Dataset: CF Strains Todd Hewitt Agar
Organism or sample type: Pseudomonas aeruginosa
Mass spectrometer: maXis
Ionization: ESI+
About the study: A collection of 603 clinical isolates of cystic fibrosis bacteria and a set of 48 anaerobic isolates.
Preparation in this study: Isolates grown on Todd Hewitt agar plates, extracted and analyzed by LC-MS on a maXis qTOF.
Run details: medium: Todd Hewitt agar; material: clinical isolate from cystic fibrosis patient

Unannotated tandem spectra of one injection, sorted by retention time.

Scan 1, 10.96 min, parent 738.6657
738.6698 16.9,
736.6643 85.3,
735.7629 9.2,
735.6620 100.0,
734.6793 24.4,
695.6127 8.2,
675.6171 11.3,
624.5370 7.9,
623.5195 7.2,
597.6114 7.2,
576.6298 13.2,
575.6259 14.3,
563.4771 8.3,
553.5208 14.1,
511.3605 7.7,
298.0899 8.2,
293.1391 7.6,
285.1787 7.2,
257.1572 9.8,
251.1445 7.2,
239.1412 19.7,
195.1403 8.2,
194.1302 8.5,
164.0433 21.8,
146.0253 10.8,
120.9912 11.7,
115.1367 7.4,
71.0835 7.4

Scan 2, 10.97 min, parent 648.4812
648.4821 45.3,
646.4896 10.2,
537.3589 14.6,
536.3624 16.1,
490.3488 18.0,
462.2838 9.9,
434.2948 20.8,
406.2197 37.7,
378.2236 100.0,
360.2195 15.0,
351.1569 10.7,
350.1540 14.1,
322.1634 31.3,
305.1651 10.3,
304.1528 52.7,
287.1453 10.4,
286.1420 83.3,
276.1551 9.9,
264.1287 10.1,
263.1316 9.6,
259.1511 10.7,
247.1237 13.4,
245.1154 29.3,
226.1242 10.9,
191.1263 10.4,
190.1202 39.0,
188.1027 12.8,
176.1069 12.6

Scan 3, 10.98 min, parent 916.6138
916.6132 100.0,
914.6589 9.0,
914.5980 24.9,
911.5815 7.1,
891.8260 6.0,
874.1109 6.5,
859.5762 7.1,
855.5964 6.0,
713.2281 6.2,
677.1956 7.0,
631.4473 7.1,
550.3412 5.9,
548.8173 7.0,
445.2891 5.9,
439.2689 6.2,
382.2103 6.7,
378.1966 10.5,
360.1771 7.8,
355.2383 6.7,
332.1829 6.7,
326.9486 8.6,
296.9892 5.9,
284.1069 6.6,
259.1736 6.7,
243.2855 7.5,
183.0684 9.0,
175.1355 7.1,
131.0394 7.5

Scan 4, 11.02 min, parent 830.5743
830.5760 100.0,
829.0095 5.6,
828.5533 19.0,
826.5997 3.8,
774.5667 4.7,
770.5560 11.4,
769.5302 4.0,
768.4744 3.8,
761.4855 7.4,
760.4838 3.8,
718.4484 4.3,
628.5135 3.6,
490.9796 3.7,
489.3160 3.6,
458.3074 3.7,
409.7868 4.0,
393.1501 3.8,
335.1705 6.3,
334.1671 8.4,
332.1486 4.9,
296.1184 4.9,
288.1610 5.4,
254.1006 4.1,
233.1761 6.5,
230.1414 4.0,
203.1293 3.6,
200.1188 3.7,
185.1345 4.6

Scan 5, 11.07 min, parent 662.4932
662.4921 100.0,
659.6184 11.3,
659.4413 13.2,
609.6044 8.7,
601.4350 8.6,
550.3668 15.4,
548.9613 8.9,
523.4836 16.7,
511.5835 8.6,
510.5592 11.3,
478.3206 13.4,
477.3067 14.0,
429.7010 12.1,
389.3396 9.4,
389.2533 11.0,
314.2137 8.9,
313.1962 10.3,
311.2991 11.0,
262.1389 10.3,
261.1517 8.6,
256.2597 9.2,
250.1515 9.4,
232.2055 10.2,
203.1332 9.1,
191.0284 9.2,
125.1026 11.4,
115.1114 10.3,
53.0241 9.9

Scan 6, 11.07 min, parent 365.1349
324.3189 45.2,
312.3262 86.3,
266.8428 80.8,
256.2724 41.1,
249.1558 72.6,
233.1820 75.3,
231.1102 60.3,
226.9316 53.4,
223.1413 52.1,
217.0836 100.0,
213.0111 57.5,
184.1702 83.5,
183.1787 58.9,
162.0487 34.3,
157.0819 63.0,
130.1538 84.9,
126.0225 78.1,
124.9514 61.6,
109.1006 90.4

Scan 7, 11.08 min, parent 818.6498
818.6447 100.0,
816.5552 46.1,
815.5359 22.2,
815.0354 47.6,
814.5643 18.6,
792.9628 18.1,
777.0114 16.1,
662.5341 21.2,
632.4813 15.1,
577.3634 15.1,
504.3911 17.6,
489.3639 15.1,
433.1074 14.6,
387.1996 23.2,
362.1656 24.7,
341.1201 14.6,
331.0951 14.6,
323.1172 15.6,
320.1523 19.7,
317.2232 15.9,
296.1126 15.1,
283.1154 33.8,
277.1137 17.4,
215.1373 17.6,
203.1262 19.1,
195.8085 17.4,
179.1011 16.6,
130.1282 15.9

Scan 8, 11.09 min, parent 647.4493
647.4496 100.0,
645.4844 4.4,
644.5374 4.2,
587.4282 12.8,
535.3228 14.5,
518.3561 4.5,
491.3506 5.2,
490.3511 8.5,
475.2997 5.2,
462.2825 7.5,
406.2230 5.7,
388.2863 4.8,
378.2272 15.2,
350.1588 5.5,
323.1679 4.9,
322.1606 8.7,
318.1772 6.4,
304.1536 14.4,
286.1419 22.8,
276.1596 5.0,
245.1192 5.8,
240.1362 4.5,
229.0700 22.0,
212.0626 5.1,
211.0591 15.8,
193.0501 13.4,
190.1223 13.4,
149.0602 4.3

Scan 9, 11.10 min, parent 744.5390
744.5403 100.0,
742.5286 15.3,
741.9966 9.9,
741.4679 15.5,
684.5054 12.5,
677.4192 8.0,
675.9764 8.0,
646.3710 10.9,
633.4130 15.9,
632.4130 10.0,
589.2891 13.2,
469.4658 9.2,
407.2641 8.3,
382.2226 8.5,
353.0579 8.5,
342.1836 10.9,
304.1201 7.8,
299.9467 9.4,
270.1040 12.3,
267.8479 8.5,
241.8834 8.6,
229.0692 8.3,
226.9579 15.4,
224.0991 8.3,
210.0856 8.3,
188.0785 8.3,
85.9344 10.9,
83.0456 9.9

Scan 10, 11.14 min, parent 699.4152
699.4163 100.0,
697.6544 5.6,
697.4484 5.9,
696.4997 4.4,
683.5598 4.8,
659.0336 4.8,
646.3743 6.2,
645.3678 14.7,
635.9427 4.6,
589.3055 6.4,
560.3586 5.6,
554.3701 4.6,
553.3361 4.8,
529.3829 4.6,
523.3672 5.6,
438.2915 4.3,
428.2120 4.8,
418.2619 5.1,
378.8376 4.7,
347.1441 4.4,
344.9807 5.3,
294.1670 4.3,
260.1629 10.0,
187.0666 9.3,
164.0062 4.7,
159.1396 4.5,
135.0776 5.0,
131.1670 5.3

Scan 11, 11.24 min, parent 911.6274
911.6260 100.0,
909.5524 28.7,
907.6328 17.5,
851.5751 11.0,
744.5467 10.8,
668.9683 15.2,
656.1453 10.4,
462.9142 11.9,
434.2304 14.3,
429.0785 12.9,
416.2216 11.6,
415.2220 21.0,
414.1476 10.6,
390.0966 14.8,
378.2002 11.2,
376.2416 11.9,
356.9370 13.1,
351.2176 10.8,
350.1231 10.6,
293.1624 10.2,
286.1843 14.1,
229.1347 12.7,
222.1118 11.9,
186.1254 14.3,
158.9621 13.1,
105.0565 13.7,
101.0768 13.7,
55.0154 16.6

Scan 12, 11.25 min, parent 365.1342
365.1372 33.3,
363.1911 49.5,
363.1624 38.1,
355.1815 53.3,
345.3226 24.8,
345.1749 45.7,
305.1565 28.6,
298.1065 42.8,
198.1351 60.9,
184.8908 41.9,
184.1693 49.5,
183.1873 100.0,
162.0587 56.2,
158.9584 45.7,
135.9146 53.3,
129.0238 40.9,
104.0077 57.1

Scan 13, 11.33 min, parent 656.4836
656.4799 100.0,
617.3837 13.1,
613.5764 15.4,
545.3633 21.0,
544.3544 28.7,
492.2571 13.1,
491.1727 12.2,
478.3217 20.8,
477.3181 30.2,
410.4062 14.1,
352.2433 23.1,
311.3026 14.6,
309.2751 15.6,
306.2360 12.0,
299.3023 14.6,
263.1568 14.8,
263.1159 14.1,
240.1944 13.9,
236.9245 13.1,
209.1381 14.8,
208.1187 13.3,
190.1227 12.0,
178.8616 12.6,
157.0892 14.6,
145.1034 14.3,
145.0556 12.4,
105.0708 12.9,
87.0415 15.8

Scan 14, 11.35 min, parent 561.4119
561.4080 100.0,
559.5133 83.3,
559.3790 96.1,
558.4931 15.4,
558.4482 17.3,
520.3419 13.9,
515.3166 18.3,
503.3064 13.9,
478.9980 16.8,
469.2975 14.4,
457.2639 14.4,
450.2832 26.2,
449.2904 45.0,
449.2204 15.4,
384.6709 18.1,
371.1566 16.2,
337.1618 22.8,
333.1789 12.8,
309.3563 18.8,
309.1360 14.7,
237.1148 17.0,
225.0403 14.1,
192.0357 13.6,
182.0774 16.0,
178.0972 16.8,
169.1087 16.5,
146.0680 15.2,
90.9787 26.4

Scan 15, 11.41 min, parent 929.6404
929.6343 100.0,
925.6656 12.7,
869.6140 24.5,
823.9595 9.2,
793.5568 8.8,
788.4411 11.0,
763.4434 10.2,
762.5176 9.2,
761.0087 10.0,
760.4857 17.8,
735.5094 12.9,
729.3945 9.8,
704.4266 9.8,
605.4400 9.2,
563.3587 10.2,
557.9973 9.6,
515.3403 14.5,
456.0630 10.8,
408.2028 12.7,
276.8658 11.0,
244.1576 14.9,
226.9453 10.2,
216.9287 8.8,
215.1491 12.9,
208.1305 10.8,
200.1262 11.7,
133.1090 10.4,
131.0733 9.2

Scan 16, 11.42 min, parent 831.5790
831.5684 78.9,
829.5858 100.0,
829.1763 25.0,
828.7752 20.3,
828.6637 28.2,
828.5668 22.5,
827.6064 30.3,
824.9926 20.0,
795.0023 21.1,
769.5507 26.1,
768.5293 32.5,
762.5560 23.9,
760.5068 24.3,
717.5296 21.4,
504.2607 21.4,
352.1763 20.0,
335.1591 21.1,
316.2222 21.4,
302.2332 24.3,
295.1490 24.3,
289.1463 23.2,
288.1319 20.3,
277.1040 28.2,
261.1776 22.5,
235.9100 20.0,
215.1433 21.1,
145.0845 20.7,
117.1015 20.3

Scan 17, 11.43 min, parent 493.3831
493.3831 78.5,
383.2592 7.0,
382.2632 19.2,
381.2578 100.0,
270.1408 9.6,
269.1644 4.2,
269.1345 18.6,
223.1325 5.2,
184.9877 4.4

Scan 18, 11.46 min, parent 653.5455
650.4513 8.7,
546.3713 20.2,
545.3649 13.2,
544.3585 82.6,
434.2455 8.2,
432.2326 8.8,
417.2938 11.8,
345.1497 10.0,
307.2617 8.2,
288.1994 9.0,
282.1346 10.7,
280.1535 10.3,
276.1089 8.6,
265.1252 19.5,
264.3097 9.1,
264.1214 100.0,
262.1021 10.8,
225.1182 7.9,
225.0793 21.0,
208.1334 8.6,
192.1385 13.9,
191.1302 9.2,
190.1233 15.1,
150.0956 7.9,
148.0374 8.4,
119.9604 9.0,
113.1407 7.9,
108.0546 10.3

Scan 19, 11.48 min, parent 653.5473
594.4932 7.2,
563.1399 7.0,
546.3788 25.0,
545.4305 8.0,
545.3648 8.7,
544.3630 31.6,
434.2503 8.6,
416.2395 9.8,
388.2468 6.9,
282.1330 25.3,
266.1347 12.8,
265.1302 15.0,
264.1223 100.0,
262.1055 14.3,
243.0791 10.4,
236.1259 9.5,
225.0751 9.7,
218.1152 16.7,
207.0604 7.2,
196.1686 6.6,
193.1517 8.4,
192.1381 24.7,
191.0323 6.6,
190.1241 16.8,
163.0711 7.1,
112.9469 6.4,
111.0472 8.3,
107.9682 6.6

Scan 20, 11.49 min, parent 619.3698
619.3676 100.0,
617.5804 11.7,
617.5231 10.9,
617.4650 20.1,
617.3809 14.5,
615.4333 10.5,
573.3632 12.2,
563.4230 12.0,
529.3524 10.5,
516.3160 10.5,
478.3258 11.7,
418.5070 13.6,
378.2159 13.2,
375.1987 11.3,
351.7530 10.9,
346.2401 10.9,
333.2018 11.7,
325.9160 13.4,
314.8679 10.7,
310.3058 10.7,
263.1682 10.5,
242.8498 14.3,
176.0690 10.9,
174.1827 11.7,
156.1399 13.2,
148.0841 15.7,
106.9730 11.1,
97.0219 12.6

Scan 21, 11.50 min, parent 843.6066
843.6034 100.0,
841.5732 9.7,
841.1988 9.0,
840.6310 7.0,
818.5728 7.0,
784.5930 9.3,
783.5789 17.4,
761.6063 15.4,
760.4832 9.3,
670.4327 8.1,
666.5342 7.1,
658.1616 7.4,
649.4779 16.0,
609.3958 7.1,
608.4147 7.8,
571.0302 6.9,
525.2930 6.9,
460.4520 7.0,
346.2338 8.0,
346.1597 14.1,
337.0808 7.5,
318.1705 10.7,
295.1704 8.1,
203.1284 9.1,
200.1194 8.1,
185.1216 8.0,
175.1308 7.4,
123.0636 8.0

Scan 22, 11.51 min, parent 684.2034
647.3607 19.2,
447.0962 15.0,
431.0899 32.8,
430.0890 37.3,
429.0878 61.2,
360.0299 24.6,
359.0795 20.5,
359.0294 100.0,
356.0712 44.1,
355.0714 90.5,
341.0148 72.1,
300.0621 16.0,
285.0100 21.8,
281.0528 14.1,
268.9915 17.8,
264.1208 20.5,
241.0993 15.0,
240.0981 20.8,
239.0950 42.5,
235.1846 15.8,
226.0485 17.9,
225.0746 16.1,
225.0409 29.2,
221.0839 19.9,
207.0314 17.9,
167.0535 26.8,
149.0452 50.2,
147.0646 15.0

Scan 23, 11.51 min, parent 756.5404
756.5395 100.0,
754.5827 13.3,
753.5709 20.8,
753.4645 14.2,
696.5104 12.4,
457.1945 14.2,
445.3618 14.2,
430.2880 12.6,
399.2727 13.7,
388.2632 12.4,
382.2426 13.7,
375.0439 16.6,
353.0734 13.0,
320.1482 50.0,
291.1812 17.0,
264.1231 18.6,
258.1609 13.9,
235.1572 14.8,
235.1084 14.2,
233.1748 14.4,
226.9514 12.8,
215.0798 14.6,
209.1189 13.0,
207.1028 17.3,
175.1334 15.0,
130.1582 13.0,
118.0891 12.6,
117.0889 20.3

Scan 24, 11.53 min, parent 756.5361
756.5353 100.0,
754.5737 14.0,
753.5720 23.3,
718.4292 9.8,
697.5334 9.1,
696.5141 8.8,
670.9775 10.1,
651.4308 9.1,
646.4199 10.2,
532.3138 10.1,
468.9706 8.8,
414.1128 11.3,
408.3120 9.1,
383.2377 9.6,
383.2066 10.4,
360.2473 8.8,
320.1511 16.2,
312.0125 10.7,
292.1653 12.0,
229.1386 9.6,
227.0929 20.4,
207.1054 10.2,
206.1396 11.3,
203.1253 9.9,
175.1306 10.5,
165.1026 8.8,
118.0911 14.3,
83.0456 11.4

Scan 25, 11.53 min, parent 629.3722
629.3708 100.0,
627.6205 7.8,
627.3563 7.0,
626.9656 8.6,
626.9058 7.1,
625.5428 13.1,
621.2593 10.0,
604.3557 7.6,
585.3936 6.7,
567.4864 8.8,
541.6051 8.3,
500.0475 9.3,
492.1881 8.3,
458.8020 8.8,
417.3473 7.4,
406.3420 7.8,
377.1908 7.9,
372.2766 8.2,
341.2686 8.2,
236.1242 7.9,
226.9570 8.8,
218.9186 6.4,
213.1103 10.0,
203.1763 7.9,
185.1159 9.5,
158.9665 8.2,
133.0909 7.1,
87.0418 6.8

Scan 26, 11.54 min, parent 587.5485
585.8939 61.0,
585.5685 86.6,
585.4498 100.0,
565.8916 71.9,
560.7205 64.6,
543.4436 65.8,
529.4228 64.6,
526.9292 65.8,
515.3752 61.0,
450.2578 70.7,
423.2445 68.3,
358.0471 61.0,
347.2846 62.2,
316.0743 61.0,
311.2966 64.6,
283.2603 74.4,
271.1276 65.8,
255.9709 96.3,
245.1437 58.5,
237.1088 58.5,
227.9545 65.8,
226.9501 69.5,
226.2140 63.4,
223.1449 58.5,
158.9715 75.6,
157.1047 97.6,
111.1180 71.9,
88.0742 71.9

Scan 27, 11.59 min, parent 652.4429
649.5807 24.3,
649.4754 27.2,
649.4071 32.0,
608.3986 34.9,
607.3930 53.3,
606.3276 25.0,
605.3098 21.3,
575.3775 21.3,
552.3160 22.8,
551.3255 100.0,
544.3595 43.0,
512.2894 21.3,
496.3081 21.3,
495.2650 58.1,
439.1901 35.7,
432.2374 40.8,
414.2394 22.4,
392.9353 23.5,
334.2373 22.1,
279.0781 21.7,
264.1204 54.8,
262.1055 65.8,
255.1492 22.1,
236.1256 25.7,
207.1298 25.4,
191.1183 25.0,
163.1101 40.4,
130.1571 21.7

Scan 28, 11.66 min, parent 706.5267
706.5248 100.0,
702.4954 12.4,
697.0317 16.2,
550.3940 14.8,
525.8508 12.9,
492.3258 12.4,
452.2701 12.9,
391.2596 12.0,
380.2051 12.4,
364.2072 13.3,
261.1628 13.1,
260.1624 91.7,
258.1420 21.7,
249.1336 12.4,
229.1377 17.1,
227.1979 12.7,
226.9536 13.7,
221.1382 15.6,
218.1185 13.9,
217.1068 13.7,
212.9354 13.7,
200.9488 12.2,
186.1239 12.0,
184.0910 12.0,
177.0953 15.6,
121.0600 13.9,
106.9024 13.7,
87.0456 12.4

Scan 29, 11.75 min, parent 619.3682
619.3643 100.0,
617.4243 10.1,
617.3360 7.5,
615.5839 8.5,
590.2275 17.4,
567.3252 5.9,
539.9961 13.6,
511.2587 9.9,
499.0520 16.2,
477.3333 10.1,
378.2957 11.7,
373.0709 5.9,
360.3150 8.2,
353.9062 10.6,
321.0308 9.6,
309.2900 21.1,
266.1717 9.6,
255.1604 12.7,
221.1478 16.7,
186.9922 10.8,
111.0509 12.4

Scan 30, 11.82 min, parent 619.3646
619.3682 100.0,
617.5367 9.5,
617.5261 9.1,
617.5071 10.8,
617.4025 16.2,
617.1769 8.8,
616.6437 8.4,
616.5845 11.4,
577.4497 11.6,
575.5262 11.6,
573.3668 8.2,
530.3667 11.6,
521.3167 10.3,
515.5998 15.5,
515.3109 9.5,
504.8098 9.1,
477.3846 9.1,
474.3230 13.1,
453.8411 11.6,
415.9546 10.8,
415.4399 9.9,
399.3905 9.1,
393.2485 9.3,
361.7951 12.7,
343.2134 12.9,
331.1966 8.4,
200.1271 14.4,
153.0520 8.8
